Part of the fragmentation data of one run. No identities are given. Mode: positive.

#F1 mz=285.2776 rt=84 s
(108.041 | 4);
(133.084 | 25);
(134.086 | 8);
(171.202 | 30);
(174.162 | 38);
(180.089 | 48);
(213.189 | 34);
(215.191 | 36);
(224.095 | 47);
(228.044 | 24);
(239.149 | 25);
(245.086 | 39);
(250.113 | 38);
(266.244 | 31);
(267.091 | 32);
(285.280 | 100)

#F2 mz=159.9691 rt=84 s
(97.970 | 42);
(98.965 | 37);
(101.001 | 30);
(115.094 | 31);
(125.991 | 29);
(128.938 | 32);
(130.971 | 23);
(133.017 | 41);
(141.957 | 100);
(159.967 | 62)

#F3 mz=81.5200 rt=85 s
(79.017 | 100);
(79.517 | 39);
(79.645 | 14);
(79.945 | 11)

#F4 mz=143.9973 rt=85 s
(84.042 | 26);
(84.959 | 52);
(94.090 | 5);
(97.993 | 46);
(101.952 | 36);
(102.969 | 16);
(104.008 | 29);
(116.964 | 26);
(120.050 | 9);
(125.092 | 27);
(125.995 | 31);
(126.945 | 27);
(136.068 | 35);
(143.999 | 100)

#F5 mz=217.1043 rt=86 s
(101.890 | 17);
(105.030 | 21);
(125.986 | 17);
(130.964 | 12);
(157.084 | 14);
(162.953 | 1);
(164.966 | 10);
(172.936 | 14);
(176.930 | 23);
(176.967 | 9);
(186.047 | 11);
(189.094 | 3);
(190.011 | 15);
(192.921 | 12);
(193.120 | 14);
(194.116 | 16);
(194.944 | 14);
(195.156 | 7);
(197.008 | 13);
(198.966 | 10);
(201.004 | 9);
(217.104 | 100)

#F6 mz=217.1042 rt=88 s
(105.031 | 9);
(122.934 | 2);
(131.946 | 2);
(135.087 | 7);
(145.818 | 15);
(158.082 | 13);
(158.917 | 4);
(160.989 | 11);
(173.001 | 11);
(176.053 | 11);
(176.934 | 23);
(183.103 | 11);
(184.121 | 12);
(186.940 | 10);
(187.125 | 9);
(190.999 | 11);
(194.948 | 14);
(197.013 | 6);
(217.106 | 100)

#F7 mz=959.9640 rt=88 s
(358.806 | 28);
(366.134 | 32);
(434.098 | 26);
(456.971 | 20);
(482.024 | 23);
(540.167 | 26);
(564.978 | 20);
(595.302 | 20);
(607.619 | 23);
(677.987 | 20);
(693.103 | 25);
(714.990 | 24);
(720.887 | 31);
(724.795 | 33);
(753.528 | 21);
(760.777 | 23);
(859.100 | 25);
(901.988 | 21);
(950.016 | 22);
(951.002 | 26);
(957.985 | 100);
(959.969 | 32)

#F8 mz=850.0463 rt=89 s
(167.026 | 15);
(183.105 | 20);
(228.903 | 16);
(236.962 | 15);
(245.941 | 19);
(299.928 | 16);
(319.932 | 18);
(338.143 | 19);
(359.951 | 15);
(382.928 | 15);
(468.699 | 18);
(533.084 | 15);
(551.473 | 17);
(578.211 | 19);
(579.043 | 21);
(675.984 | 19);
(696.001 | 15);
(808.003 | 100);
(808.166 | 16);
(808.995 | 23);
(809.035 | 21);
(850.050 | 40)

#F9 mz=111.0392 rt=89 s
(87.003 | 56);
(88.023 | 100);
(88.102 | 4);
(97.027 | 88);
(97.060 | 51);
(99.008 | 47);
(106.036 | 53);
(109.037 | 61)

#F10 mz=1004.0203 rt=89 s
(184.985 | 19);
(399.160 | 19);
(417.475 | 22);
(440.475 | 18);
(516.966 | 22);
(537.283 | 18);
(544.306 | 18);
(613.878 | 18);
(641.900 | 22);
(756.117 | 20);
(782.525 | 33);
(782.870 | 17);
(782.932 | 17);
(811.917 | 18);
(839.320 | 19);
(850.891 | 30);
(874.060 | 24);
(938.176 | 21);
(938.938 | 24);
(944.002 | 100);
(945.017 | 17);
(945.987 | 20)

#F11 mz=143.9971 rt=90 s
(84.959 | 71);
(98.955 | 30);
(99.044 | 24);
(101.948 | 28);
(102.970 | 38);
(103.045 | 27);
(110.076 | 23);
(111.012 | 28);
(125.062 | 28);
(125.092 | 27);
(125.984 | 100);
(127.035 | 20);
(143.999 | 46)

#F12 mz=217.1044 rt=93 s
(77.039 | 13);
(105.033 | 18);
(106.040 | 9);
(113.966 | 8);
(123.075 | 8);
(125.990 | 10);
(145.017 | 11);
(154.994 | 11);
(156.988 | 11);
(160.988 | 9);
(161.019 | 10);
(173.996 | 9);
(177.976 | 8);
(181.088 | 11);
(181.125 | 11);
(183.108 | 12);
(193.126 | 14);
(194.945 | 9);
(198.184 | 8);
(199.134 | 8);
(210.948 | 10);
(217.104 | 100)

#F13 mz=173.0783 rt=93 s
(84.956 | 14);
(87.045 | 20);
(98.957 | 18);
(110.010 | 24);
(115.005 | 12);
(116.073 | 3);
(122.014 | 16);
(125.988 | 29);
(126.950 | 10);
(132.003 | 17);
(146.065 | 10);
(149.932 | 9);
(150.015 | 17);
(152.085 | 8);
(154.090 | 14);
(155.118 | 24);
(155.978 | 17);
(160.924 | 8);
(162.010 | 11);
(170.970 | 18);
(173.080 | 100)

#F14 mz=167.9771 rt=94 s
(84.961 | 46);
(86.958 | 38);
(97.987 | 34);
(100.951 | 26);
(105.968 | 34);
(108.037 | 20);
(108.086 | 48);
(116.966 | 26);
(124.048 | 34);
(125.985 | 100);
(126.954 | 46);
(127.952 | 29);
(127.991 | 31);
(128.018 | 29);
(139.016 | 34);
(140.956 | 38);
(143.994 | 26);
(144.960 | 28);
(149.977 | 45);
(150.083 | 32);
(151.098 | 64);
(167.977 | 67)

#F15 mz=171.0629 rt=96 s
(84.958 | 54);
(106.099 | 21);
(109.104 | 18);
(110.009 | 30);
(111.083 | 20);
(125.983 | 50);
(127.937 | 18);
(129.012 | 17);
(129.922 | 15);
(130.972 | 30);
(131.046 | 11);
(134.937 | 18);
(141.055 | 15);
(143.996 | 18);
(148.021 | 20);
(152.952 | 24);
(153.089 | 28);
(156.050 | 26);
(157.011 | 11);
(158.046 | 30);
(168.099 | 21);
(171.060 | 100)

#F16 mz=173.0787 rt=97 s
(88.012 | 32);
(105.035 | 36);
(109.955 | 34);
(127.073 | 31);
(128.020 | 20);
(131.933 | 26);
(132.006 | 44);
(137.098 | 38);
(145.000 | 23);
(150.014 | 35);
(155.107 | 29);
(156.111 | 35);
(167.955 | 44);
(171.014 | 16);
(173.077 | 100)

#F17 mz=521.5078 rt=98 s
(211.063 | 32);
(229.954 | 31);
(272.929 | 35);
(275.081 | 48);
(312.989 | 41);
(321.171 | 42);
(327.213 | 31);
(338.102 | 29);
(395.475 | 36);
(423.001 | 30);
(442.706 | 32);
(462.286 | 42);
(473.965 | 29);
(480.258 | 35);
(481.483 | 28);
(489.477 | 42);
(498.493 | 64);
(498.989 | 46);
(507.493 | 100);
(509.054 | 28);
(509.489 | 38);
(516.505 | 45)

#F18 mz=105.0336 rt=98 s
(90.524 | 42);
(105.032 | 100)

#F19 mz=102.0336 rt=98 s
(79.017 | 53);
(82.024 | 32);
(84.958 | 28);
(88.023 | 100);
(88.087 | 3);
(91.028 | 27);
(91.872 | 6);
(97.029 | 56);
(98.022 | 22);
(98.983 | 17)

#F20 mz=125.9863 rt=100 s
(82.978 | 26);
(84.958 | 100);
(106.965 | 27);
(108.960 | 31);
(109.033 | 27);
(125.988 | 42)

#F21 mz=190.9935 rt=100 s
(98.057 | 34);
(105.964 | 23);
(113.064 | 27);
(118.942 | 27);
(125.985 | 89);
(130.090 | 29);
(136.946 | 31);
(144.001 | 27);
(144.065 | 28);
(145.005 | 26);
(148.950 | 60);
(148.972 | 22);
(149.968 | 24);
(155.031 | 22);
(163.031 | 33);
(167.950 | 22);
(167.977 | 100);
(168.000 | 36);
(170.103 | 33);
(174.986 | 23);
(175.094 | 23);
(183.078 | 25)

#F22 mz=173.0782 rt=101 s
(81.069 | 23);
(88.012 | 18);
(95.084 | 19);
(97.066 | 31);
(97.991 | 27);
(102.971 | 21);
(109.098 | 7);
(110.009 | 22);
(113.964 | 14);
(126.954 | 25);
(132.002 | 22);
(149.941 | 25);
(150.015 | 23);
(158.076 | 20);
(160.987 | 19);
(162.010 | 23);
(173.079 | 100)

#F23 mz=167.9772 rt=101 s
(84.958 | 44);
(89.058 | 43);
(109.064 | 23);
(125.991 | 54);
(126.997 | 18);
(127.053 | 24);
(136.946 | 21);
(140.956 | 34);
(143.131 | 32);
(143.968 | 19);
(143.998 | 22);
(144.967 | 32);
(148.025 | 22);
(148.977 | 25);
(149.967 | 52);
(150.965 | 19);
(151.097 | 62);
(152.016 | 22);
(156.063 | 19);
(162.008 | 45);
(166.061 | 22);
(167.978 | 100)

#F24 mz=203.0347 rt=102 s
(84.963 | 44);
(87.042 | 50);
(97.107 | 43);
(98.987 | 36);
(101.058 | 36);
(103.078 | 37);
(130.085 | 44);
(138.835 | 64);
(143.999 | 100);
(158.000 | 43);
(160.158 | 36);
(162.010 | 47);
(170.095 | 51);
(174.185 | 48);
(175.000 | 47);
(175.042 | 32);
(179.119 | 44);
(180.016 | 40);
(186.006 | 29);
(186.954 | 61);
(187.950 | 37);
(191.089 | 58)

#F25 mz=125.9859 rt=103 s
(75.028 | 75);
(84.015 | 43);
(84.960 | 100);
(97.009 | 31);
(99.046 | 40);
(102.995 | 74)

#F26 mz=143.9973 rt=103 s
(84.051 | 48);
(84.958 | 100);
(102.095 | 13);
(102.973 | 9);
(113.034 | 39);
(120.978 | 37);
(125.097 | 20);
(125.987 | 83);
(126.950 | 39);
(142.016 | 16);
(143.995 | 45)

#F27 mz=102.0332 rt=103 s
(79.016 | 77);
(84.961 | 11);
(88.023 | 100);
(91.026 | 11);
(97.027 | 22);
(100.031 | 22)

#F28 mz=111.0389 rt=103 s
(82.026 | 50);
(87.002 | 62);
(88.022 | 64);
(89.045 | 12);
(96.999 | 54);
(97.029 | 49);
(99.014 | 100);
(99.984 | 12);
(100.006 | 14)

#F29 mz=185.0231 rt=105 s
(84.956 | 67);
(98.987 | 88);
(99.044 | 63);
(109.064 | 48);
(109.100 | 46);
(110.943 | 35);
(125.984 | 45);
(126.098 | 59);
(141.980 | 66);
(142.956 | 41);
(143.996 | 48);
(144.950 | 53);
(145.950 | 40);
(149.967 | 60);
(157.974 | 58);
(161.972 | 53);
(162.015 | 100);
(163.942 | 47);
(166.993 | 51);
(169.973 | 55);
(174.088 | 66)

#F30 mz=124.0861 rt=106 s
(79.053 | 42);
(82.016 | 57);
(97.900 | 77);
(100.026 | 35);
(124.088 | 100)

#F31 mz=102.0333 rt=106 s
(79.017 | 71);
(81.116 | 6);
(84.962 | 8);
(88.023 | 100);
(91.979 | 4);
(97.027 | 61);
(97.993 | 12);
(99.929 | 2);
(100.000 | 15);
(100.104 | 8)

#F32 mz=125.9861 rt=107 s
(84.959 | 100);
(85.015 | 7);
(104.034 | 28);
(106.979 | 18);
(111.997 | 36);
(115.026 | 7);
(115.047 | 27);
(116.966 | 28);
(125.985 | 30)

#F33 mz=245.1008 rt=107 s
(97.996 | 16);
(143.992 | 23);
(184.180 | 26);
(184.999 | 47);
(185.023 | 26);
(186.001 | 16);
(192.982 | 39);
(203.016 | 38);
(203.056 | 18);
(204.925 | 10);
(209.921 | 29);
(211.173 | 29);
(220.994 | 33);
(222.055 | 34);
(227.168 | 8);
(227.198 | 14);
(230.953 | 29);
(245.099 | 100)

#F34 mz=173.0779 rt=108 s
(84.962 | 29);
(101.942 | 24);
(105.034 | 30);
(114.090 | 43);
(127.075 | 26);
(127.111 | 21);
(132.104 | 30);
(144.962 | 28);
(150.015 | 54);
(156.008 | 21);
(156.966 | 24);
(160.002 | 26);
(162.005 | 18);
(162.033 | 24);
(167.821 | 21);
(173.078 | 100)

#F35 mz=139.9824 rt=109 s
(80.944 | 48);
(82.026 | 60);
(90.016 | 68);
(94.063 | 37);
(98.953 | 65);
(98.983 | 53);
(111.967 | 60);
(115.966 | 39);
(116.967 | 57);
(121.976 | 90);
(128.023 | 62);
(128.086 | 14);
(139.981 | 100)

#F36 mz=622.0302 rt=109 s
(123.020 | 24);
(186.967 | 29);
(196.960 | 15);
(247.933 | 16);
(251.098 | 15);
(267.934 | 22);
(308.923 | 16);
(337.102 | 22);
(349.144 | 17);
(371.955 | 15);
(373.955 | 22);
(393.970 | 40);
(413.973 | 18);
(416.063 | 20);
(433.502 | 17);
(461.244 | 18);
(477.991 | 15);
(478.173 | 22);
(540.017 | 23);
(568.613 | 20);
(579.067 | 17);
(622.022 | 100)

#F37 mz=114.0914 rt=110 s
(91.022 | 36);
(95.047 | 18);
(97.064 | 16);
(112.026 | 13);
(114.093 | 100)

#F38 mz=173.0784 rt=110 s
(88.010 | 18);
(88.044 | 26);
(88.074 | 22);
(95.086 | 18);
(100.070 | 19);
(105.032 | 19);
(110.009 | 16);
(112.026 | 25);
(114.088 | 16);
(124.081 | 20);
(128.969 | 31);
(131.944 | 29);
(143.999 | 16);
(150.015 | 37);
(153.055 | 23);
(153.976 | 15);
(154.968 | 25);
(155.109 | 24);
(156.118 | 25);
(161.987 | 17);
(162.948 | 24);
(173.078 | 100)

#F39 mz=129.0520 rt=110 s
(110.007 | 84);
(110.055 | 100);
(110.975 | 98);
(116.071 | 81);
(127.010 | 33);
(129.054 | 91)

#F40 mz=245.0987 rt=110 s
(95.088 | 42);
(96.097 | 43);
(101.059 | 39);
(144.978 | 41);
(165.069 | 34);
(167.064 | 40);
(170.072 | 59);
(172.099 | 32);
(174.958 | 51);
(186.999 | 45);
(193.054 | 48);
(199.011 | 52);
(204.922 | 45);
(205.021 | 41);
(205.064 | 39);
(209.046 | 48);
(209.144 | 32);
(214.928 | 53);
(220.021 | 43);
(228.137 | 40);
(234.027 | 57);
(245.097 | 100)

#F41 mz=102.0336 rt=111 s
(75.043 | 10);
(79.017 | 80);
(79.073 | 5);
(84.960 | 12);
(88.022 | 100);
(89.020 | 18);
(89.959 | 7);
(90.920 | 4);
(91.026 | 14);
(91.102 | 3);
(97.011 | 12);
(97.028 | 47);
(98.038 | 14);
(100.034 | 15);
(100.076 | 5)

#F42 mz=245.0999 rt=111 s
(99.042 | 24);
(101.059 | 19);
(115.077 | 24);
(144.018 | 24);
(163.029 | 18);
(175.113 | 27);
(178.994 | 22);
(185.044 | 23);
(186.115 | 26);
(189.127 | 33);
(204.921 | 20);
(205.021 | 30);
(208.928 | 17);
(210.151 | 34);
(210.974 | 29);
(216.020 | 22);
(221.019 | 21);
(222.040 | 16);
(225.992 | 29);
(226.210 | 19);
(226.979 | 18);
(245.101 | 100)

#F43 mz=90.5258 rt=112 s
(78.487 | 14);
(79.017 | 50);
(88.024 | 100);
(88.089 | 5);
(90.525 | 26)

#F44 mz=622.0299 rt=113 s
(212.919 | 50);
(233.082 | 30);
(255.096 | 35);
(270.923 | 27);
(270.998 | 35);
(277.021 | 30);
(283.086 | 34);
(290.941 | 32);
(299.095 | 34);
(303.125 | 32);
(385.453 | 35);
(457.992 | 32);
(459.069 | 35);
(467.456 | 34);
(533.851 | 30);
(548.531 | 43);
(549.514 | 33);
(553.510 | 39);
(591.471 | 42);
(599.533 | 60);
(600.056 | 48);
(622.030 | 100)

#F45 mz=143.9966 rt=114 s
(84.044 | 51);
(84.958 | 25);
(99.046 | 36);
(101.954 | 39);
(104.010 | 25);
(113.035 | 8);
(116.041 | 46);
(121.968 | 37);
(122.021 | 27);
(124.851 | 20);
(125.953 | 31);
(125.985 | 100);
(126.107 | 31);
(126.947 | 28);
(127.028 | 38);
(133.031 | 38)

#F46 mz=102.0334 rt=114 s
(79.020 | 100);
(84.959 | 19);
(87.971 | 8);
(87.990 | 9);
(88.023 | 68);
(89.024 | 18);
(91.030 | 12);
(97.030 | 20);
(97.081 | 10);
(100.032 | 4)

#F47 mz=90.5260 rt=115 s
(75.371 | 7);
(79.013 | 22);
(81.270 | 51);
(81.607 | 21);
(81.636 | 49);
(88.021 | 100);
(88.074 | 22);
(90.524 | 21)

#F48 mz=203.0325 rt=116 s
(86.982 | 100);
(97.991 | 83);
(130.996 | 71);
(131.089 | 70);
(143.999 | 52);
(153.016 | 74);
(162.007 | 79);
(163.021 | 59);
(164.043 | 92);
(167.988 | 95);
(180.016 | 74);
(184.966 | 62);
(186.052 | 73);
(192.127 | 82)

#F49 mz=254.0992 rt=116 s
(163.078 | 63);
(171.845 | 32);
(172.095 | 88);
(190.049 | 49);
(190.172 | 62);
(194.105 | 62);
(195.004 | 58);
(212.012 | 38);
(214.008 | 46);
(217.202 | 60);
(219.117 | 43);
(229.933 | 23);
(229.993 | 41);
(236.091 | 36);
(239.146 | 58);
(247.911 | 35);
(248.932 | 43);
(254.097 | 100)

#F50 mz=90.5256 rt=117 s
(76.513 | 71);
(79.017 | 100);
(82.538 | 55);
(87.005 | 62);
(88.022 | 87);
(90.524 | 40)

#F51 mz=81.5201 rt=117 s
(79.017 | 100);
(79.517 | 80)

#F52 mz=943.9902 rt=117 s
(313.200 | 37);
(341.089 | 29);
(364.906 | 46);
(462.770 | 52);
(491.693 | 39);
(498.488 | 35);
(556.002 | 41);
(586.025 | 31);
(610.966 | 32);
(654.560 | 42);
(687.561 | 32);
(691.387 | 29);
(699.025 | 27);
(702.325 | 34);
(739.005 | 30);
(747.031 | 29);
(785.225 | 45);
(804.011 | 31);
(812.954 | 29);
(886.986 | 31);
(940.986 | 35);
(943.985 | 100)

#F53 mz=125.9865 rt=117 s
(84.960 | 100);
(100.022 | 46);
(100.094 | 15);
(114.020 | 53);
(115.028 | 68);
(116.964 | 51)

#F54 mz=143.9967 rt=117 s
(84.961 | 66);
(98.955 | 33);
(98.976 | 37);
(102.035 | 49);
(103.958 | 33);
(122.030 | 39);
(125.985 | 100);
(131.962 | 28);
(134.014 | 39);
(143.995 | 39)

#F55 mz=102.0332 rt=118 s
(79.017 | 91);
(82.021 | 37);
(82.060 | 4);
(84.962 | 26);
(88.005 | 16);
(88.022 | 100);
(88.115 | 4);
(90.033 | 20);
(91.880 | 6);
(97.029 | 10);
(97.044 | 7);
(99.939 | 2);
(100.034 | 17)

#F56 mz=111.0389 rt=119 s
(77.996 | 44);
(78.044 | 15);
(79.016 | 19);
(84.956 | 38);
(87.002 | 52);
(88.023 | 43);
(90.006 | 35);
(97.030 | 100);
(99.013 | 52);
(109.035 | 18)

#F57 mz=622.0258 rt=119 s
(249.108 | 37);
(253.913 | 40);
(289.938 | 34);
(293.875 | 37);
(323.055 | 39);
(327.948 | 34);
(330.270 | 33);
(339.223 | 33);
(351.966 | 37);
(369.073 | 37);
(389.057 | 41);
(393.367 | 44);
(396.955 | 40);
(411.985 | 47);
(477.986 | 70);
(527.558 | 49);
(576.286 | 34);
(599.345 | 37);
(599.506 | 41);
(605.102 | 34);
(619.279 | 33);
(622.025 | 100)

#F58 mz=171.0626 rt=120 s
(87.046 | 25);
(87.093 | 13);
(109.064 | 24);
(113.058 | 24);
(116.968 | 26);
(125.093 | 8);
(125.983 | 17);
(129.933 | 8);
(129.978 | 32);
(130.001 | 22);
(148.018 | 21);
(152.952 | 40);
(159.048 | 24);
(160.042 | 26);
(165.997 | 18);
(171.063 | 100)

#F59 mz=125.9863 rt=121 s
(84.957 | 100);
(95.012 | 48);
(99.042 | 72);
(117.037 | 59);
(125.986 | 39)

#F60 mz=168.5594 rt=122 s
(105.974 | 100);
(116.964 | 39);
(121.973 | 51);
(125.064 | 55);
(126.951 | 55);
(139.046 | 43);
(139.983 | 48);
(140.980 | 56);
(141.048 | 46);
(141.091 | 45);
(143.001 | 54);
(145.988 | 73);
(147.066 | 62);
(149.988 | 82);
(150.971 | 66);
(151.030 | 48);
(151.076 | 55);
(151.096 | 31);
(152.114 | 61);
(164.041 | 76)

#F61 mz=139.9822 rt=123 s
(81.031 | 10);
(82.025 | 48);
(82.087 | 10);
(90.025 | 7);
(98.951 | 20);
(99.054 | 17);
(116.967 | 53);
(117.035 | 30);
(118.048 | 13);
(121.970 | 7);
(126.956 | 21);
(130.046 | 32);
(138.037 | 27);
(139.982 | 100)

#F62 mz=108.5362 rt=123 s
(77.000 | 50);
(79.018 | 50);
(81.069 | 51);
(87.004 | 43);
(96.011 | 60);
(97.025 | 100);
(106.033 | 30)

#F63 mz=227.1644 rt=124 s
(105.033 | 25);
(111.079 | 27);
(115.003 | 3);
(127.119 | 46);
(130.085 | 40);
(134.102 | 30);
(135.115 | 23);
(137.098 | 41);
(141.845 | 12);
(143.997 | 100);
(149.062 | 34);
(169.048 | 47);
(169.085 | 31);
(169.122 | 37);
(197.036 | 34);
(204.964 | 38);
(209.147 | 36);
(210.183 | 30);
(211.094 | 50);
(211.115 | 30);
(216.067 | 45);
(227.162 | 52)

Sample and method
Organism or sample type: Homo sapiens
Mass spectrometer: maXis (Bruker Daltonics maXis series)
Preparation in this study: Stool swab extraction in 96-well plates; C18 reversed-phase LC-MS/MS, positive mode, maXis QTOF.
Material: human stool
Dataset: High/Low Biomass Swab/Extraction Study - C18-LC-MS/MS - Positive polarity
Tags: HighBiomass, LowBiomass
